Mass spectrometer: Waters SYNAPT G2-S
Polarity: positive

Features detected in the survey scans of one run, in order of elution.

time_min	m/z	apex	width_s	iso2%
0.71	175.119	4.4e3	17	-
0.77	203.052	2.4e5	12	-
0.77	118.086	2.7e4	20	-
0.77	169.986	7.2e3	12	-
0.77	191.040	6.9e3	12	-
0.77	126.022	2.4e3	12	-
0.84	158.117	2.0e4	13	-
0.84	144.102	7.2e3	20	-
0.84	145.049	4.4e3	13	-
0.90	137.046	8.6e3	15	-
0.90	268.103	4.0e3	16	-
0.98	136.062	4.8e3	20	-
0.98	153.041	3.1e3	15	-
1.04	188.070	1.3e5	12	-
1.04	120.081	1.1e5	17	-
1.04	146.060	5.9e4	12	-
1.04	305.156	3.7e4	17	-
1.04	232.154	2.7e4	12	-
1.04	217.104	2.4e4	17	-
1.04	144.081	2.0e4	12	-
1.04	160.076	1.9e4	28	-
1.04	118.065	1.9e4	17	-
1.04	103.055	1.2e4	17	-
1.04	249.060	1.2e4	17	-
1.04	166.086	8.9e3	17	-
1.04	201.073	6.4e3	17	-
1.04	227.079	6.4e3	17	-
1.04	173.079	5.5e3	25	-
1.04	225.109	4.7e3	20	-
1.04	143.073	4.7e3	17	-
1.04	294.154	3.9e3	25	-
1.04	133.086	3.3e3	17	-
1.04	115.054	2.8e3	17	-
1.04	130.065	2.7e3	17	-
1.04	114.092	2.6e3	20	-
1.04	215.971	2.6e3	17	-
1.04	157.084	2.5e3	12	-
1.04	233.982	2.5e3	17	-
1.04	132.102	2.3e3	17	-
1.04	117.057	2.3e3	17	-
1.10	131.930	2.7e3	20	-
1.18	128.986	2.2e3	28	-
1.18	113.976	1.9e3	56	-
1.23	481.260	1.7e4	12	-
1.23	114.984	5.4e3	32	-
1.23	174.034	2.6e3	33	-
1.31	155.003	4.5e3	64	-
1.31	111.985	2.0e3	28	-
1.37	209.964	3.4e3	53	7
1.45	191.941	5.1e3	64	-
1.45	287.940	2.8e3	44	-
1.56	113.964	1.2e4	312	-
1.56	141.959	7.7e3	64	-
1.92	120.081	1.6e4	15	-
1.92	173.078	4.2e3	15	-
1.92	103.055	1.8e3	15	-
2.03	217.105	1.6e4	15	-
2.11	188.070	1.5e5	12	-
2.11	146.060	6.9e4	12	-
2.11	144.081	2.3e4	12	-
2.11	118.065	1.9e4	12	-
2.11	157.084	2.8e3	13	-
2.11	130.065	2.2e3	16	-
2.11	160.076	1.8e3	16	-
2.17	195.036	4.8e3	13	-
2.17	197.128	2.0e3	16	-
2.25	349.182	6.7e3	16	-
2.25	225.109	6.3e3	21	-
2.25	215.125	3.2e3	16	-
2.38	393.208	2.8e4	12	-
2.38	223.093	2.7e3	16	-
2.44	457.179	1.9e4	12	-
2.44	459.177	6.2e3	12	-
2.58	209.078	9.0e3	16	-
2.58	251.125	2.2e3	48	-
2.64	285.130	4.1e3	16	-
2.77	653.826	2.2e3	25	-
2.77	784.189	2.1e3	20	-
2.77	653.663	1.7e3	25	-
3.05	239.088	3.0e3	20	-
3.10	201.112	2.3e3	16	-
3.24	273.167	2.0e3	40	-
3.43	241.104	5.9e3	36	-
3.57	239.088	4.3e3	20	-
3.57	229.141	2.0e3	51	-
3.78	167.917	2.6e3	249	-
4.11	185.115	3.5e3	28	-
4.25	241.068	2.8e3	16	-
4.25	158.961	1.8e3	241	-
4.31	549.180	4.3e3	25	73
4.37	179.064	2.0e5	12	3
4.37	136.021	5.1e3	12	-
4.37	218.928	2.5e3	249	-
4.44	320.000	6.9e3	16	-
4.44	313.160	3.7e3	20	-
4.44	215.127	2.4e3	25	-
4.50	211.094	1.7e4	13	-
4.50	198.034	1.2e4	16	-
4.50	233.076	9.6e3	13	-
4.50	140.068	3.5e3	40	-
